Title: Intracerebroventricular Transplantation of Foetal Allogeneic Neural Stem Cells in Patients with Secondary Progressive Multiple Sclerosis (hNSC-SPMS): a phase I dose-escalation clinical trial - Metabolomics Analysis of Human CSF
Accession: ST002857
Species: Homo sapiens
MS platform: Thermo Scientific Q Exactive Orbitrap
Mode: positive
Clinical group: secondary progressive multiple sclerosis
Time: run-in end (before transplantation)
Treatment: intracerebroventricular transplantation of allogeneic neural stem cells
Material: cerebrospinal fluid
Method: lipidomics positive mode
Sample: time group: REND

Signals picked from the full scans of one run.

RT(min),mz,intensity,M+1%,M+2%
1.29,183.011,3.1e4,-,-
1.29,183.098,2.7e4,-,-
1.29,279.232,2.4e4,-,-
1.32,249.185,5.6e4,-,-
1.32,411.009,4.7e4,-,-
1.32,558.171,4.5e4,-,-
1.32,160.045,3.2e4,-,-
1.34,325.023,4.8e4,-,-
1.34,243.119,4.3e4,-,-
1.34,335.125,4.1e4,-,-
1.34,260.080,3.8e4,-,-
1.34,204.090,3.6e4,-,-
1.34,241.049,2.7e4,-,-
1.34,241.122,2.4e4,-,-
1.34,200.096,2.2e4,-,-
1.36,486.094,1.4e5,-,-
1.36,290.269,4.6e4,-,-
1.36,361.102,4.1e4,-,-
1.36,262.149,3.8e4,-,-
1.36,288.992,3.8e4,-,-
1.36,202.056,3.2e4,-,-
1.36,319.055,2.8e4,-,-
1.36,307.062,2.2e4,-,-
1.38,496.339,1.1e5,-,-
1.38,326.093,1.1e5,-,-
1.38,301.140,4.9e4,-,-
1.38,179.076,4.1e4,-,-
1.38,281.952,3.8e4,-,-
1.38,347.121,3.1e4,-,-
1.38,230.247,3.1e4,-,-
1.38,286.996,2.9e4,-,-
1.38,431.003,2.8e4,-,-
1.40,210.120,3.1e4,-,-
1.40,297.242,2.8e4,-,-
1.42,539.128,1.1e5,52,-
1.42,218.106,4.3e4,-,-
1.42,221.087,4.0e4,-,-
1.42,305.109,3.7e4,-,-
1.42,241.216,3.7e4,-,-
1.42,218.175,2.7e4,-,-
1.42,527.319,2.6e4,-,-
1.42,228.232,2.5e4,-,-
1.44,265.168,4.4e4,-,-
1.44,218.032,2.8e4,-,-
1.46,209.117,2.6e5,-,-
1.46,521.118,2.3e5,45,-
1.46,447.099,2.0e5,45,-
1.46,561.110,2.0e5,48,-
1.46,487.092,1.7e5,34,-
1.46,597.181,1.5e5,44,39
1.46,191.106,1.1e5,-,-
1.46,465.109,1.0e5,-,-
1.46,577.083,7.8e4,-,-
1.46,522.355,6.9e4,-,-
1.46,596.202,6.8e4,57,-
1.46,568.191,6.1e4,-,-
1.46,503.066,5.5e4,-,-
1.46,313.143,4.8e4,-,-
1.46,303.077,4.7e4,-,-
1.46,705.211,4.0e4,-,-
1.46,187.144,3.9e4,-,-
1.46,743.238,2.8e4,-,-
1.46,467.106,2.8e4,-,-
1.48,285.242,2.8e5,-,-
1.48,618.100,2.4e5,52,-
1.48,385.243,1.8e5,-,-
1.48,521.137,4.0e4,-,-
1.51,669.220,1.2e5,-,-
1.51,526.316,7.9e4,-,-
1.51,225.160,4.5e4,-,-
1.53,133.012,1.6e5,-,-
1.53,201.063,5.9e4,-,-
1.55,265.018,2.0e5,-,-
1.55,267.998,1.9e5,-,-
1.55,254.014,1.5e5,-,-
1.55,253.996,1.4e5,-,-
1.55,342.017,1.4e5,-,-
1.55,272.048,1.2e5,-,-
1.55,134.021,1.1e5,-,-
1.55,172.133,1.1e5,-,-
1.55,522.204,1.0e5,-,-
1.55,479.319,8.9e4,-,-
1.55,268.034,8.8e4,-,-
1.55,247.012,8.5e4,-,-
1.55,147.062,8.3e4,-,-
1.55,538.198,8.1e4,-,-
1.55,139.988,6.3e4,-,-
1.55,139.123,4.9e4,-,-
1.57,192.980,2.7e5,-,-
1.57,270.068,2.7e5,-,-
1.57,230.998,2.6e5,-,-
1.57,177.126,2.6e5,-,-
1.57,253.016,2.5e5,-,-
1.57,194.030,2.5e5,-,-
1.57,170.034,2.2e5,-,-
1.57,235.118,2.2e5,-,-
1.57,125.101,2.0e5,-,-
1.57,308.025,2.0e5,-,-
1.57,193.050,1.8e5,-,-
1.57,345.067,1.8e5,-,-
1.57,134.640,1.8e5,-,-
1.57,359.063,1.8e5,-,-
1.57,208.040,1.7e5,-,-
1.57,286.009,1.7e5,-,-
1.57,345.102,1.7e5,-,-
1.57,290.058,1.6e5,-,-
1.57,487.079,1.6e5,-,-
1.57,271.065,1.6e5,-,-
1.57,268.089,1.5e5,-,-
1.57,438.615,1.3e5,-,-
1.57,178.476,1.3e5,-,-
1.57,291.038,1.2e5,-,-
1.57,401.075,1.2e5,-,-
1.57,291.056,1.1e5,-,-
1.57,329.035,1.1e5,-,-
1.57,234.007,1.0e5,-,-
1.57,206.044,9.2e4,-,-
1.57,273.045,9.0e4,-,-
1.57,177.102,8.4e4,-,-
1.57,273.027,7.9e4,-,-
1.57,254.127,7.5e4,-,-
1.57,150.731,7.3e4,-,-
1.57,401.166,7.2e4,-,-
1.57,173.128,6.5e4,-,-
1.57,200.023,4.6e4,-,-
1.59,140.002,2.9e5,-,-
1.59,289.076,2.3e5,-,-
1.59,472.102,1.9e5,-,-
1.59,473.100,1.5e5,-,-
1.59,194.070,1.4e5,-,-
1.59,255.108,1.2e5,-,-
1.59,176.985,1.2e5,-,-
1.59,295.175,1.2e5,-,-
1.59,248.988,1.1e5,-,-
1.59,269.977,1.1e5,-,-
1.59,143.055,1.1e5,-,-
1.59,263.134,1.0e5,-,-
1.59,255.125,9.2e4,-,-
1.59,185.086,8.2e4,-,-
1.59,339.093,7.3e4,-,-
1.59,308.116,6.9e4,-,-
1.59,358.049,6.5e4,-,-
1.59,158.972,6.4e4,-,-
1.59,203.076,6.1e4,-,-
1.59,200.996,5.4e4,-,-
1.59,146.117,4.9e4,-,-
1.61,357.050,2.6e5,-,-
1.61,161.066,2.0e5,-,-
1.61,382.044,1.5e5,-,-
1.61,339.289,1.1e5,-,-
1.61,411.250,9.0e4,-,-
1.61,415.072,8.8e4,-,-
1.61,489.057,7.4e4,-,-
1.61,344.976,7.3e4,-,-
1.61,383.046,7.0e4,-,-
1.61,158.117,4.5e4,-,-
1.63,449.079,2.7e5,31,-
1.63,373.294,2.6e5,24,-
1.63,361.007,1.8e5,-,-
1.63,473.081,1.6e5,-,-
1.63,238.078,1.4e5,-,-
1.63,533.138,1.4e5,-,-
1.63,431.348,1.1e5,-,-
1.63,239.076,1.1e5,-,-
1.63,448.184,1.1e5,-,-
1.63,397.293,9.6e4,-,-
1.63,482.136,9.3e4,-,-
1.63,416.037,7.9e4,-,-
1.65,589.327,2.3e5,-,-
1.65,390.321,1.9e5,-,-
1.65,531.274,1.6e5,-,-
1.65,329.007,1.0e5,-,-
1.65,228.196,8.4e4,-,-
1.65,471.060,8.3e4,-,-
1.65,375.059,5.3e4,-,-
1.65,284.295,4.8e4,-,-
1.65,417.033,4.5e4,-,-
1.67,704.211,1.4e5,-,-
1.67,167.048,8.2e4,-,-
1.67,419.242,7.5e4,-,-
1.67,140.986,5.5e4,-,-
1.67,342.072,4.8e4,-,-
1.67,218.106,4.8e4,-,-
1.67,180.978,3.5e4,-,-
1.69,198.204,5.0e4,-,-
1.69,474.267,4.9e4,-,-
1.69,202.128,4.6e4,-,-
1.71,387.310,2.0e5,-,-
1.71,613.146,1.1e5,-,-
1.71,614.144,7.3e4,-,-
1.71,265.168,5.3e4,-,-
1.71,611.167,4.3e4,-,-
1.71,201.063,3.8e4,-,-
1.71,346.126,3.8e4,-,-
1.71,485.273,3.1e4,-,-
1.73,635.129,2.0e5,56,37
1.73,447.100,1.8e5,-,-
1.73,595.136,1.4e5,54,-
1.73,651.102,1.2e5,-,-
1.73,337.075,7.7e4,-,-
